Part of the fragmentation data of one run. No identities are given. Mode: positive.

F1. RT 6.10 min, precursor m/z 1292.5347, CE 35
1165.577 55
1165.828 52
1206.787 94
1206.986 100
1207.187 91
1207.390 73
1207.588 58
1247.615 54
1286.853 55
1288.466 54

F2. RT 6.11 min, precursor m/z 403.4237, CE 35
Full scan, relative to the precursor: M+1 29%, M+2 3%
142.159 32
202.217 100

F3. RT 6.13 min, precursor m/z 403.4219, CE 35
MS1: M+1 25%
142.159 40
143.162 26
202.217 100
203.220 100

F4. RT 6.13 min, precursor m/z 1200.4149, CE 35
178.285 100
244.094 31
1109.542 25
1165.824 35
1185.450 28
1193.664 24
1194.657 27
1195.216 28
1196.791 32
1198.791 35

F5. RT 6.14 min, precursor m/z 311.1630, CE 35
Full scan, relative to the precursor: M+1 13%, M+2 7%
58.970 2
68.917 1
95.886 2
120.143 2
137.065 2
165.052 2
166.039 2
173.162 2
293.155 4
311.165 100

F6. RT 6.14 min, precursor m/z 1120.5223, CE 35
178.286 100
244.094 15
319.199 15
1084.521 14
1113.406 17
1115.402 18
1115.752 19
1115.997 13
1116.713 21
1117.209 19

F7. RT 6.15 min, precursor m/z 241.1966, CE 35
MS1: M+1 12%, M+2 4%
67.054 5
75.026 69
93.037 100
115.058 8
213.167 6
241.199 46

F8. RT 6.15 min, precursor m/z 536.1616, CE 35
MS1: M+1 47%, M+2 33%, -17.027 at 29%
73.047 9
149.045 27
167.055 16
281.052 37
299.062 100
344.977 21
359.029 10
415.038 19
503.109 25
519.140 9

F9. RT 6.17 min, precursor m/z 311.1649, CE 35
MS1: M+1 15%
62.915 2
86.992 2
119.128 1
136.062 2
149.918 2
179.784 2
311.165 100

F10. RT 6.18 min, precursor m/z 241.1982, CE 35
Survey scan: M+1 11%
75.026 77
93.036 100
115.057 7
213.167 9
241.199 43

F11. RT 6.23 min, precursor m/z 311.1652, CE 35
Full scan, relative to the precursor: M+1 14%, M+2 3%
60.957 2
97.929 2
120.049 2
123.042 4
137.058 2
137.065 2
195.099 2
237.110 3
247.068 2
311.166 100

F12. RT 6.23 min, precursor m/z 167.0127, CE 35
56.965 13
84.960 100
102.970 14
104.057 9
121.084 52
125.986 4

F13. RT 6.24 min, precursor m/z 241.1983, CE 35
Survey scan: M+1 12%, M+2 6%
75.026 71
93.037 100
115.057 8
116.052 5
213.167 7
241.199 40

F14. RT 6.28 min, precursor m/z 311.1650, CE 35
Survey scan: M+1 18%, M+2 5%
129.057 1
223.158 1
237.180 1
293.155 1
311.165 100

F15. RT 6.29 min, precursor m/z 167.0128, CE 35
56.965 11
84.960 100
102.970 14
104.057 12
121.084 51

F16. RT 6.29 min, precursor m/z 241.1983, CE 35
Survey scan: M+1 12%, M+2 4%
75.026 75
93.037 100
115.057 9
213.167 9
241.199 46

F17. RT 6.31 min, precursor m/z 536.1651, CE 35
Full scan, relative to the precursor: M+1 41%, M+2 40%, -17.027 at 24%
73.047 7
149.045 28
167.055 23
281.051 39
299.062 100
344.977 22
359.029 9
415.037 19
503.108 30
519.140 10

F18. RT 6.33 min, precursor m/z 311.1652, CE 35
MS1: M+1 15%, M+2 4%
75.026 1
107.883 1
107.967 1
136.062 1
157.136 1
197.058 2
250.897 1
258.963 1
293.155 3
311.165 100

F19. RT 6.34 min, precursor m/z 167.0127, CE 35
56.965 11
84.960 100
102.970 17
104.058 8
121.084 49

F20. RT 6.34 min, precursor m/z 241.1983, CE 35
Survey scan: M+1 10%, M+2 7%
75.026 75
93.037 100
115.057 8
213.167 8
241.199 44

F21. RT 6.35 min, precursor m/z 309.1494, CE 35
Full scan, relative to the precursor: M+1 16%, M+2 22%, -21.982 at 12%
112.989 3
171.845 3
224.066 3
224.079 3
241.779 3
309.150 100

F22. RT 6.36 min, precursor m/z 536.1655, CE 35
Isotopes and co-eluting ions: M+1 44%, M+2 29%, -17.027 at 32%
73.047 9
149.045 26
167.055 15
281.052 34
299.062 100
344.977 19
359.029 8
415.037 17
503.108 26
519.139 9

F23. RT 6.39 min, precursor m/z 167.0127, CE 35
56.965 11
84.960 100
102.970 16
104.058 8
107.086 4
121.084 50

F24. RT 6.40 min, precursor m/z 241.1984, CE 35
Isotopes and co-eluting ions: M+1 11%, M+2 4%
75.026 85
93.037 100
115.058 6
116.053 5
213.167 8
241.199 45

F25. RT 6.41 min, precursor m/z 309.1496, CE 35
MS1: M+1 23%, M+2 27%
63.920 3
67.073 3
80.948 3
88.109 3
98.854 3
119.006 3
309.150 100

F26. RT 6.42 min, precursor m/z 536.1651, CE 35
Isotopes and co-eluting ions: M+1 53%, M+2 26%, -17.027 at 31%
73.047 10
149.045 25
167.055 24
281.051 32
299.062 100
344.977 23
359.029 8
415.038 18
503.108 24
519.140 12

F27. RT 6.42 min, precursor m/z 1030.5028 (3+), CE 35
159.092 97
344.165 62
347.230 67
475.289 87
737.418 69
820.391 59
1123.566 55
1147.586 100
1148.577 57
1333.664 62

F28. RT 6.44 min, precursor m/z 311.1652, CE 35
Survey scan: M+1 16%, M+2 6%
66.069 1
67.018 1
68.944 1
161.096 1
185.944 1
200.916 1
251.126 2
293.156 3
293.926 1
311.165 100

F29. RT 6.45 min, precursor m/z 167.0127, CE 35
56.965 12
84.960 100
102.970 15
104.058 10
121.084 54
125.986 4

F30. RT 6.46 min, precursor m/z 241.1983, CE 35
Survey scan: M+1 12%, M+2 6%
75.026 80
81.070 4
93.036 100
115.057 8
116.052 4
213.167 7
241.199 43

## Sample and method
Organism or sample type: Homo sapiens
Mass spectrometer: Thermo Orbitrap Fusion Lumos Tribrid
Method: reversed-phase positive mode
Material: pre-infusion CD19 CAR-T cells
Clinical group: leukemia
Run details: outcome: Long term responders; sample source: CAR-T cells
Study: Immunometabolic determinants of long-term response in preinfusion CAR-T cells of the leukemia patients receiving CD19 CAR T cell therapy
